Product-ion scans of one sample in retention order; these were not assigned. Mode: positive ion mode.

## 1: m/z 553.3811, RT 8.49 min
553.3834	100
551.4048	11
550.6251	24
537.4462	8
533.4319	9
294.2017	9
293.1799	8
287.2390	9
279.1946	12
231.1923	10
207.0987	12
195.1448	10
193.1201	12
191.1208	10
184.0796	9
175.1331	8
174.1587	19
173.1554	17
151.1122	10
117.0901	14
115.1100	20
81.0295	12

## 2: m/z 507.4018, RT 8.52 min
507.4031	100
505.3908	30
505.3509	15
505.2971	10
303.1716	8
289.1667	7
277.2781	9
271.2527	10
252.2147	8
237.1089	10
235.1334	12
224.1647	11
223.1300	89
207.1340	7
207.0977	8
206.1551	8
194.1599	10
191.1065	7
175.0675	10
173.1276	10
171.0968	8
167.1039	8

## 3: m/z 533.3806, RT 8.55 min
533.3804	100
531.3998	6
531.3318	6
495.4046	5
373.2632	6
299.1983	5
291.2164	9
269.2336	6
262.2535	6
252.2768	7
234.1725	6
233.1838	10
233.1672	13
195.1123	5
175.1316	12
174.1576	6
151.0916	6
149.0955	7
118.0915	5
117.0921	10
115.1127	14
91.0529	7

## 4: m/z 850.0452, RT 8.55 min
850.0472	20
847.6036	11
847.5195	13
810.0367	7
808.9924	18
807.9954	100
675.9857	11
563.9892	9
543.9557	7
509.3634	6
475.9811	7
451.9504	8
419.2627	6
356.3521	6
319.9397	8
230.9141	6
219.1275	6
209.1559	6
191.1138	7
175.1416	7
169.1269	6
161.0737	8

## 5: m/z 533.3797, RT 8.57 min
533.3829	100
531.4031	17
516.4825	7
317.2088	9
297.2749	8
285.0022	8
281.2342	8
279.1585	9
278.2479	9
267.1636	8
239.1727	9
231.1862	11
216.1573	7
214.9859	9
191.1466	8
179.1070	8
178.0857	10
173.1534	9
162.0884	10
117.0875	8
113.0992	9
113.0574	10

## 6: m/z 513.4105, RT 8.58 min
513.4064	100
511.3975	28
510.3877	8
494.4236	11
493.3895	15
443.2984	7
426.7896	11
393.2262	7
314.2766	9
281.0969	8
271.1798	8
269.2411	8
258.1365	11
256.1578	8
253.0722	9
234.1828	11
213.1168	11
209.1161	40
175.1032	10
171.1036	8
119.0836	10
109.0673	10

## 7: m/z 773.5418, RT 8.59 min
773.5396	100
771.5974	4
771.5467	5
771.5182	4
770.5569	4
601.3859	3
547.3801	3
533.3855	3
470.3052	3
346.2050	3
337.1076	3
308.1582	3
291.1613	4
277.1832	4
233.1729	7
223.1443	3
187.1089	3
184.0748	21
183.0994	4
175.1299	5
163.1207	3
87.0426	3

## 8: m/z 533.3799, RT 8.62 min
533.3782	100
531.4000	7
531.3760	7
531.3211	7
515.4390	7
486.4746	7
313.2763	7
297.2623	15
296.2561	29
282.2768	12
273.1685	9
261.1456	8
237.1088	8
228.1308	6
224.1272	9
195.1031	7
186.1438	10
177.1615	9
175.1047	8
135.1106	7
121.0948	7
85.1013	10

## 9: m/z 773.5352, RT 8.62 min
773.5412	100
771.5190	12
771.4384	7
770.5889	11
770.4672	4
752.6171	4
541.3582	4
517.2792	6
503.2617	4
444.3169	4
419.2963	4
337.2357	4
331.2029	5
267.2024	4
261.1753	6
233.1764	6
225.1602	4
208.1395	4
203.1218	4
184.0740	29
177.1161	4
107.0873	5

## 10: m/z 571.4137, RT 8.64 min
552.4908	7
487.3180	6
485.3381	5
427.3039	6
387.2759	5
369.2643	7
289.2325	12
272.6946	6
255.1501	12
233.1718	21
231.1943	38
214.1493	7
185.1279	14
175.1305	22
174.1521	8
173.1515	100
117.0887	37
116.1157	5
115.1100	51
101.0962	11
99.0758	5
81.0310	21

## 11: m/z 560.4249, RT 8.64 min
523.3738	7
483.3445	10
474.3814	7
349.2620	18
292.2262	10
291.2176	25
235.2015	6
235.1700	7
233.1762	69
231.1996	10
201.1561	9
176.1423	13
175.1321	100
174.1547	23
173.1505	60
117.0878	97
116.1148	8
116.0771	8
115.1095	44
115.0719	13
101.0995	16
93.0647	6

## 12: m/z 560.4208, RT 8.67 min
542.3904	5
367.2559	6
349.2557	8
292.2195	8
291.2176	9
234.1773	4
233.1758	40
231.1929	8
218.1142	4
176.1338	4
175.1324	60
174.1523	9
173.1529	57
173.1162	4
159.1450	6
118.0955	14
117.0906	100
116.1116	10
115.1123	73
115.0736	18
101.0952	10
97.1009	4

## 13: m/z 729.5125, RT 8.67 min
727.5225	100
705.4896	31
375.2383	33
365.2612	31
351.2852	34
307.1626	53
267.2652	33
258.1726	34
253.2175	33
234.2210	35
230.1515	32
227.1460	36
221.1519	44
201.1320	40
192.1016	36
175.1383	33
141.0813	32
111.0441	35
107.0924	39
101.0951	30
95.0824	32
87.0435	34

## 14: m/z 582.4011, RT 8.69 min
582.4060	100
580.4365	7
579.9348	8
579.5871	5
579.4365	4
445.2695	5
387.2783	4
283.1936	4
272.1918	4
263.1743	4
243.1758	5
215.1527	4
214.1539	7
177.1202	4
173.1531	23
157.1290	4
151.1436	4
140.0831	4
117.0856	6
116.1151	4
115.1078	24
109.0583	6

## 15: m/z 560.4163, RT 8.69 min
465.3500	5
407.2958	4
367.2727	6
350.2641	5
349.2612	16
292.2191	4
291.2184	17
260.1730	5
234.1761	7
233.1759	55
231.1927	8
176.1414	6
175.1322	64
173.1533	41
157.1236	6
117.0895	100
116.1188	6
115.1106	71
115.0702	7
101.1004	5
99.0816	4
97.1017	5

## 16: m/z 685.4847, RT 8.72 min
685.4873	100
683.5353	11
683.4860	13
500.4087	13
461.2989	11
418.9836	11
411.3498	13
403.2566	11
401.2314	11
389.2282	12
352.2139	11
345.2311	13
330.1999	18
282.2908	12
275.1692	16
255.2330	16
237.1593	11
227.1326	12
225.0851	12
223.0681	11
124.1184	11
101.0621	11

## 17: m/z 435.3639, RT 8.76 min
419.3622	6
385.3056	11
373.2614	6
361.2878	9
333.1619	7
309.2610	4
281.1115	7
274.1768	7
273.1299	9
267.1570	10
265.0827	5
231.0031	11
193.0852	6
187.1130	13
153.0918	8
149.1045	6
149.0804	6
139.0363	10
116.9934	8
98.9832	100

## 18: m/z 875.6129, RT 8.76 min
873.5700	82
855.6159	70
815.5313	80
675.4119	73
633.4219	84
561.3721	83
506.2065	68
487.2269	69
463.2694	72
423.1101	67
403.1814	83
357.1837	76
317.1709	68
267.2366	87
263.1872	67
252.2019	77
248.1306	76
180.0643	100
121.0646	74
119.1049	79
110.0653	88
97.0703	73

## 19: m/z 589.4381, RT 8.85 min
407.2994	5
349.2560	10
292.2172	6
291.2154	15
234.1778	6
233.1736	44
231.1942	12
176.1364	8
175.1313	54
174.1541	13
173.1519	73
118.0913	6
117.0900	100
116.1148	6
115.1106	71
115.0747	9
101.0935	7

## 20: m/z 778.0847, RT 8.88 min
778.0820	54
776.5595	21
775.5693	13
775.5062	15
774.5634	11
736.0453	38
693.9872	100
577.4076	13
497.3074	14
483.3688	16
409.2999	12
352.2225	12
327.0753	12
233.1691	20
223.1348	12
206.1110	13
203.1414	12
177.1222	12
175.1370	16
160.1217	14
137.0998	12
125.0942	12

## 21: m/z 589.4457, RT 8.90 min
425.3054	7
407.2974	12
349.2620	14
292.2212	6
291.2213	16
235.1768	6
234.1719	7
233.1752	32
232.2020	7
231.1954	10
176.1335	11
175.1332	91
174.1574	13
173.1519	63
157.1209	6
118.0927	12
117.0902	100
116.1159	10
115.1106	68
115.0739	20
101.0954	9
99.0807	9

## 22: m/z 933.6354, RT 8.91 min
933.6492	100
931.6885	5
931.6588	5
931.6222	5
930.6754	3
929.6402	6
600.4537	4
506.2386	3
454.2752	3
417.2193	3
358.2850	4
339.1623	3
321.1631	3
309.1826	5
265.2767	4
255.2263	3
228.2023	5
182.9694	3
178.0949	3
161.1279	3
149.0964	3
117.0879	3

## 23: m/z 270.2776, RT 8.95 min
270.2755	100
251.1531	13
251.1198	3
243.1545	16
240.2261	17
237.2263	12
235.2054	8
213.1393	3
191.1458	17
149.0963	9
147.1161	13
133.0986	14

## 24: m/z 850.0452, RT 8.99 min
850.0475	44
847.6010	10
846.5931	19
808.9966	15
807.9980	100
675.9730	7
319.9328	6
117.0906	6

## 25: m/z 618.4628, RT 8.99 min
465.3432	4
407.2951	7
349.2591	14
292.2216	6
291.2170	21
234.1804	14
233.1740	40
231.1949	14
176.1355	11
175.1318	83
174.1548	12
173.1529	75
157.1222	6
117.0906	100
115.1100	70
115.0750	11
101.0948	10

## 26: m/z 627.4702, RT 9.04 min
625.4940	7
407.3004	5
371.2398	8
369.2637	8
349.2544	8
347.2759	8
291.2150	26
289.2339	10
272.1951	13
243.1737	12
233.1734	39
231.1951	31
214.1521	16
185.1338	9
175.1315	48
174.1558	9
173.1517	100
117.0887	41
115.1101	86
115.0754	6
101.0953	8
81.0306	11

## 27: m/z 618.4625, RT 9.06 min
465.3443	5
407.2989	5
349.2585	11
291.2141	20
234.1769	6
233.1740	43
231.1925	11
176.1353	5
175.1317	82
174.1531	9
173.1518	75
159.1359	6
118.0937	7
117.0894	100
116.1136	10
115.1106	77
115.0754	13
101.0951	9

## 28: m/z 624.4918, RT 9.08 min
624.4965	37
622.0285	100
539.9930	9
477.9816	7
407.2993	5
402.3233	7
347.2902	4
331.9561	8
308.2227	11
291.2213	7
289.9377	4
233.1738	18
231.1974	6
176.1343	7
175.1299	16
174.1558	7
173.1522	27
135.1131	6
117.0915	14
115.1116	15
101.0936	11

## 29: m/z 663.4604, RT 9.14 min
663.4521	100
608.4105	12
607.3887	22
552.3269	12
551.3315	45
497.2789	10
496.2705	22
495.2743	39
440.2207	7
439.2026	20
384.1413	7
383.1385	20
331.1489	7
328.0739	9
327.3197	10
327.0758	17
252.0466	8
213.1622	7
175.1284	7
165.1337	7
157.0944	6
81.0350	7

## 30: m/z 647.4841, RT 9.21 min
465.3429	6
407.2949	6
349.2600	13
291.2154	23
289.2378	4
234.1754	6
233.1739	47
231.1928	16
176.1334	7
175.1320	69
174.1578	10
173.1530	100
173.1199	4
118.0937	10
117.0906	93
116.1142	8
115.1115	83
115.0757	10
101.0945	9
99.0793	7

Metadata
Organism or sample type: Homo sapiens
Acquired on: maXis
Preparation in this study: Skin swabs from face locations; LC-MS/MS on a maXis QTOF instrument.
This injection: treatment: Colgate facial cleanser; time: day 1, 4 hours after first use; material: facial skin swab
Data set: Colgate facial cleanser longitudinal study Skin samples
